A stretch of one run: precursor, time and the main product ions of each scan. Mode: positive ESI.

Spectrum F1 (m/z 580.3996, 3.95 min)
119.085 33
184.072 6
293.210 2
301.141 61
302.145 62
413.270 3
425.274 3
429.302 6
443.277 6
563.376 100
580.406 96

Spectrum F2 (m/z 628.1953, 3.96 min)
207.033 4
223.063 20
241.075 4
267.000 13
281.051 13
297.084 8
341.022 14
355.070 80
371.102 100
429.091 14
445.123 26
593.160 8
611.171 7
611.322 4
628.198 79

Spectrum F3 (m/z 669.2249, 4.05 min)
59.061 4
203.145 3
219.174 100
279.092 3
391.289 4
413.260 8
484.238 4
596.376 33
606.980 3
609.205 6
616.171 9
633.154 5
652.521 2

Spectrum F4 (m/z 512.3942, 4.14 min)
155.070 10
209.125 7
211.093 7
293.190 7
294.194 7
309.209 6
327.203 7
347.263 7
399.327 10
417.315 8
417.341 21
435.356 56
477.252 8
477.362 14
477.424 10
495.259 7
495.373 31
512.398 100

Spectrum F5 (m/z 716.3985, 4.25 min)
119.086 13
285.173 5
326.342 2
395.194 2
411.200 2
417.244 3
431.229 17
497.192 2
539.272 2
539.299 3
563.289 11
565.305 30
614.181 25
654.139 2
699.380 87
699.458 2
716.406 100

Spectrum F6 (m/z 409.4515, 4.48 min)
71.086 1
113.131 1
149.022 42
150.026 20
167.033 6
168.036 3
241.262 1
262.150 1
279.159 2
280.162 4
391.283 1
392.287 43
409.452 100

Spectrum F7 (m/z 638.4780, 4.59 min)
301.142 40
360.324 2
377.091 3
621.313 100
638.480 7

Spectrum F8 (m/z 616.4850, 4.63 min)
149.022 39
205.085 38
279.157 100
498.148 10
557.166 85

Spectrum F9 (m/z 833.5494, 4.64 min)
163.113 2
217.159 2
219.174 6
362.170 1
417.160 23
486.230 3
498.228 2
524.281 2
542.290 1
562.332 2
592.268 15
648.332 9
704.395 8
742.444 2
760.455 2
798.501 3
816.506 2
833.546 100

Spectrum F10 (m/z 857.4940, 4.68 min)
219.174 4
275.085 6
318.092 3
361.097 5
467.245 2
579.266 10
797.437 87
857.495 100

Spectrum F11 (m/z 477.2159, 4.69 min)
159.080 2
193.041 2
213.164 4
215.143 11
223.052 16
243.175 4
271.207 20
279.116 30
305.035 16
335.179 57
361.098 40
417.161 100
477.221 7

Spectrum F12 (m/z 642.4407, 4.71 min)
119.085 5
385.292 4
456.134 2
487.344 3
505.353 7
511.185 3
512.192 10
513.198 10
568.260 4
569.263 11
624.317 3
625.325 100
625.412 31
642.441 26

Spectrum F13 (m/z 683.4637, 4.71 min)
272.213 2
280.117 2
336.180 3
454.132 4
455.132 4
509.188 3
510.194 13
511.191 22
566.257 6
567.257 17
621.317 3
622.319 17
623.321 100
643.291 4
683.462 4

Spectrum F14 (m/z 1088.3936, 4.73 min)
467.250 16
467.304 4
468.237 3
468.253 11
468.271 10
557.174 3
616.177 100
621.318 18
643.270 3
643.292 28
643.314 9
644.308 25
1026.241 6
1026.474 8
1088.393 39

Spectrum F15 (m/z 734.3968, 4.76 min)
114.090 5
509.188 4
565.257 5
621.312 100
734.391 82

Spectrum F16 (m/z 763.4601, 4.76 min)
142.133 2
143.117 22
143.154 100
616.185 6
621.307 7
643.290 18
703.305 67
704.319 4
719.337 3
721.316 12
722.248 4
763.450 81

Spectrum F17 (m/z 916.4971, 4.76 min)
509.186 6
565.248 12
621.311 100
638.339 37
916.493 6

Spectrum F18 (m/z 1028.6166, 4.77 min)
391.281 2
509.186 4
565.248 7
621.311 100
638.339 43
1028.621 15

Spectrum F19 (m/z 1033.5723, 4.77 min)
413.269 39
643.295 77
1033.576 100

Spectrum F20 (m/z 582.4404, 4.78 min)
129.054 5
147.065 4
223.052 5
267.265 4
271.204 2
279.119 3
335.173 3
413.329 47
431.340 52
453.141 2
509.187 22
547.391 2
547.409 5
565.245 100
565.410 49
582.441 12

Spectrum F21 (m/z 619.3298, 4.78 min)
509.193 66
509.205 39
560.166 83
601.469 100
602.489 29

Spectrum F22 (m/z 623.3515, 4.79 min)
223.053 13
224.055 11
271.206 7
272.211 9
273.212 6
279.116 10
280.119 13
281.123 8
335.179 8
336.182 15
337.184 12
454.127 21
455.132 28
509.187 9
510.192 53
511.195 100
566.253 23
567.258 87

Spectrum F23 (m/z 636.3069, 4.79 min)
219.176 12
337.151 27
353.255 11
509.190 22
565.245 65
577.478 9
601.459 80
601.484 22
618.485 19
619.180 39
619.286 100
619.309 55
619.460 24
619.480 85
619.511 32
621.313 41
621.336 15
636.300 30

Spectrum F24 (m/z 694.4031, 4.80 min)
74.098 12
509.186 1
579.538 34
621.310 4
694.403 100

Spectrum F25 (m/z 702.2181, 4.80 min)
207.037 2
223.063 12
266.999 6
281.051 15
297.085 10
315.096 2
341.020 22
355.072 46
371.103 54
429.089 34
445.124 38
467.365 2
519.142 4
643.301 55
644.288 10
644.315 8
667.178 12
702.218 100

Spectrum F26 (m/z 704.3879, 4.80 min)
84.081 23
223.067 22
343.014 25
355.071 29
356.074 29
357.068 54
371.102 43
372.102 32
373.097 47
429.090 26
431.085 55
445.124 24
446.120 24
447.129 60
621.303 20
644.300 100
645.302 22
669.171 26

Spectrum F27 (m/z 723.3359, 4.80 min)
102.128 20
103.086 2
103.131 4
509.188 3
510.192 5
565.246 2
566.254 5
621.313 24
622.317 100

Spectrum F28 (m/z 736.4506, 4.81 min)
114.093 1
115.088 2
116.107 1
116.143 37
184.070 1
509.176 1
616.179 1
620.441 1
621.313 6
622.317 5
623.320 12
674.461 2
676.426 1
695.238 1
719.428 1
719.563 2
734.087 1
736.445 100

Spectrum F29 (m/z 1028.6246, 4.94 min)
391.284 20
509.187 3
565.251 6
621.314 100
638.341 44
1028.619 30

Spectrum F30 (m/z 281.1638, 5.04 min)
121.028 4
122.030 3
123.035 2
149.023 61
150.026 83
151.028 100
205.085 5
206.087 8
207.093 17
281.168 24

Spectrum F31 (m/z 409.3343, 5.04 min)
57.072 2
71.087 4
113.133 5
121.026 2
149.023 100
150.026 51
151.073 3
165.090 3
167.034 14
168.040 9
177.090 2
219.141 2
262.154 5
279.154 6
280.159 8
350.350 3
392.289 78
409.337 43

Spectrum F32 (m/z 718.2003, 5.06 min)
184.073 10
557.181 2
616.177 100
718.206 21

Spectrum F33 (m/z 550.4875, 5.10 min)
88.112 39
181.051 4
184.076 5
221.077 2
231.135 5
317.111 6
382.122 3
383.361 4
424.350 4
438.202 16
490.246 3
490.262 16
490.276 4
494.252 17
494.273 3
532.261 2
533.297 5
550.489 100

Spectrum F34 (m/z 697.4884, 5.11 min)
492.488 3
514.463 54
637.312 3
638.453 100

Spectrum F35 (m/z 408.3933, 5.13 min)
57.072 2
71.087 3
113.132 3
149.023 100
167.033 14
261.149 4
279.161 11
391.286 68
408.393 2

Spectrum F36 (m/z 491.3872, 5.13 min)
59.062 30
100.112 6
101.073 3
101.109 11
474.277 3
491.386 100

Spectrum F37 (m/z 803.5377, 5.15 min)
184.072 6
413.269 100
785.598 15
803.547 96

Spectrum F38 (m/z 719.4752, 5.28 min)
184.073 42
219.174 22
301.138 3
441.295 6
496.275 3
616.186 12
617.184 100
618.184 3
702.451 26

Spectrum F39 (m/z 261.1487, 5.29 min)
98.974 86
98.982 12
107.070 6
139.999 22
141.002 22
158.997 23
159.042 15
159.996 100
160.020 8
201.014 9
201.057 35
244.150 19

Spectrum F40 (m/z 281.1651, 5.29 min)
121.028 5
123.033 3
149.021 49
150.025 81
151.027 100
205.089 3
206.090 8
207.090 18
281.165 27

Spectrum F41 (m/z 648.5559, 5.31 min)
159.115 6
279.155 7
319.243 3
337.252 14
353.358 4
355.266 57
370.314 4
373.276 77
390.288 5
391.286 100
509.313 4
509.347 3
534.226 3
571.306 3
631.437 6
631.509 2
631.534 10
648.561 59

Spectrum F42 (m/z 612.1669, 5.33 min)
207.033 12
223.062 24
265.020 2
267.000 7
281.051 86
297.079 59
299.062 14
355.070 78
371.101 7
373.076 14
487.044 2
595.136 15
595.162 10
612.163 100

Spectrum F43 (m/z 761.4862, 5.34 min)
163.109 3
179.105 3
184.072 5
219.174 92
526.298 2
550.492 6
576.272 2
632.336 31
688.398 33
703.572 20
723.550 4
731.504 2
744.458 16
744.499 2
761.488 100

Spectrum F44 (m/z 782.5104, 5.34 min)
184.073 3
217.158 6
219.174 12
260.166 4
303.173 1
346.152 1
346.176 7
564.343 19
616.171 1
641.531 1
664.458 1
664.488 1
665.471 3
723.497 1
723.544 1
724.549 9
764.527 1
782.516 100

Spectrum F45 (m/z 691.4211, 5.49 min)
184.073 59
185.075 20
186.077 7
301.140 35
413.267 100
673.564 3

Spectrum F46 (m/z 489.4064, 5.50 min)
59.062 18
97.080 2
123.045 1
149.107 1
204.975 2
209.085 1
301.141 2
301.158 2
317.108 3
317.123 1
364.346 3
411.367 2
429.265 1
429.354 2
489.406 100

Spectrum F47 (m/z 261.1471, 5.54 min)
59.061 22
81.067 6
98.974 100
99.007 28
99.978 56
100.082 28
113.059 7
140.004 17
158.993 66
159.035 26
160.001 40
166.069 27
226.129 32
244.113 22

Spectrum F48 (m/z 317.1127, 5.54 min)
59.065 2
86.094 1
88.108 1
98.975 2
102.090 1
128.947 3
198.093 3
235.135 2
256.966 16
257.962 2
258.254 7
275.174 2
300.148 8
300.273 3
317.115 100

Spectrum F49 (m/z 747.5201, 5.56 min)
184.073 6
301.142 100
469.368 58
689.564 27
747.517 61

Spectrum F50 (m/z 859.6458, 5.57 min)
413.268 100
469.363 16

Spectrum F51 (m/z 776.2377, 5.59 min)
184.072 6
223.064 3
266.999 3
281.050 10
297.082 4
341.019 9
355.069 25
371.101 27
429.090 14
445.117 18
503.111 12
519.138 4
593.454 27
717.445 28
730.542 16
731.545 2
741.201 14
776.235 100

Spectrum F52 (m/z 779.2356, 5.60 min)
184.073 42
357.070 6
371.097 5
372.102 11
373.102 7
446.120 6
616.175 9
617.178 23
675.229 7
720.467 6
730.537 46
731.550 43
744.204 12
752.523 42
753.524 44
767.467 6
768.460 8
779.234 100

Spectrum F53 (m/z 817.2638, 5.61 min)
59.061 5
179.106 24
184.073 22
219.174 47
220.178 5
470.224 15
564.338 5
582.344 7
632.345 5
688.389 11
730.541 100
744.458 9
782.546 5
800.525 43
805.558 16
806.558 6
806.588 5
817.257 75

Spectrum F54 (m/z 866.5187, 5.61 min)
184.070 3
435.177 3
435.193 7
457.230 18
516.305 100
538.292 6
589.520 18
648.340 3
779.565 4
806.482 5
806.570 5
807.470 3
807.562 5
808.571 41
826.537 3
844.520 6
849.538 4
863.758 3

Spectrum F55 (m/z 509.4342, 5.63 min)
59.063 30
71.085 1
119.025 14
165.086 6
177.086 2
293.207 3
301.129 4
301.145 3
356.934 2
373.316 1
391.320 2
409.335 9
451.376 19
491.502 3
492.445 1
509.434 100

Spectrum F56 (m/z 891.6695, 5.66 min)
184.073 6
610.320 2
611.327 4
613.522 9
614.524 47
761.588 2
804.559 100
806.514 8
829.493 5
874.556 10

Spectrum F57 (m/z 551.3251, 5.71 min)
327.073 12
383.140 22
439.205 61
495.267 42
551.329 100

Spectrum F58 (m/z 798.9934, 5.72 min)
149.027 16
184.074 69
219.174 5
279.143 3
279.163 6
327.295 3
391.283 100
600.575 18
613.517 9
697.322 10
720.498 5
756.538 15
757.573 20
778.558 35
780.595 10
781.541 15

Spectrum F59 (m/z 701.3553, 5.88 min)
124.997 4
135.080 3
184.072 100
184.096 6
268.282 5
414.327 7
415.331 13
415.353 2
502.334 10
548.424 3
549.405 39
550.400 3
603.535 5
683.486 6
683.576 9
684.466 17
684.498 41

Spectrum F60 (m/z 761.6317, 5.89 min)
184.073 20
703.577 100
761.622 29

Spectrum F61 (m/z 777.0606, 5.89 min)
184.072 6
542.487 8
645.490 13
666.480 17
725.551 100
726.568 5
756.556 12
769.478 12
777.054 28

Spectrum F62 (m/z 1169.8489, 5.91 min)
184.072 6
703.581 20
704.584 14
705.591 5
725.562 35
726.564 30
727.544 6
727.573 6
778.542 11
782.563 6
804.534 6
804.571 7
805.560 10
806.567 12
807.581 11
828.552 22
829.561 21
1169.839 100

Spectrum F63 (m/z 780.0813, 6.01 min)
184.072 100
595.473 4
596.475 22
597.478 9
720.468 23
721.471 13
754.537 11
755.542 9

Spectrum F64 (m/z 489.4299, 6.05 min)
57.076 8
123.114 3
151.069 3
169.082 4
177.094 10
191.147 7
317.101 4
317.296 5
364.346 5
364.376 5
377.136 4
387.362 4
403.389 6
403.402 6
429.377 61
447.380 35
447.401 4
489.426 100

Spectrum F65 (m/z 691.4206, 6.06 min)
301.142 29
413.266 100
691.415 35

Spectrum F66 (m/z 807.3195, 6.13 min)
86.097 5
124.999 11
166.062 2
184.072 100
184.856 6
184.962 4
185.074 29
496.339 4
497.343 3
551.333 2
624.508 2
805.003 20

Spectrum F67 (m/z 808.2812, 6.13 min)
86.097 3
124.999 8
184.072 100
185.075 41
186.077 19
497.344 2
806.001 11

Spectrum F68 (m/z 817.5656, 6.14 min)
184.072 21
645.487 17
646.489 2
759.574 5
769.480 19
806.572 100
807.575 16
808.579 4
809.586 4

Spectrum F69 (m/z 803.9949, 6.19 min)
146.981 4
184.073 54
185.077 4
313.276 3
599.506 7
621.487 95
745.479 100
758.567 97
759.578 5
782.571 76
783.574 90
784.578 30
801.978 3

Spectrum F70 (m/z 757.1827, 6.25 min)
125.003 6
184.074 100
185.074 7
478.328 8
496.335 6

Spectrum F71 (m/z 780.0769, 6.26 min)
146.981 4
184.072 44
185.076 5
575.500 9
597.484 37
721.477 60
758.570 66
759.574 100
760.575 49

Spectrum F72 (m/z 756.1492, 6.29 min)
184.073 100
185.076 7
185.083 2
615.550 15

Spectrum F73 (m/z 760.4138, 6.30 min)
86.097 3
125.000 7
184.073 100
185.076 54
186.078 31
497.345 3
498.347 2
758.156 13

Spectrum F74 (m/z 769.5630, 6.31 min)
184.073 17
575.503 3
597.489 10
721.481 15
758.571 100
759.571 6
769.568 43

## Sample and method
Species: Mus musculus
Study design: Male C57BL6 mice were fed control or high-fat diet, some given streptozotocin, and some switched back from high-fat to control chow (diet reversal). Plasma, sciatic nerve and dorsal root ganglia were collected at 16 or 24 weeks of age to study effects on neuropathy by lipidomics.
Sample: material: plasma; strain: C57BL/6; time: 24 weeks of age; treatment: high-fat diet plus streptozotocin, diet reversed to control
Data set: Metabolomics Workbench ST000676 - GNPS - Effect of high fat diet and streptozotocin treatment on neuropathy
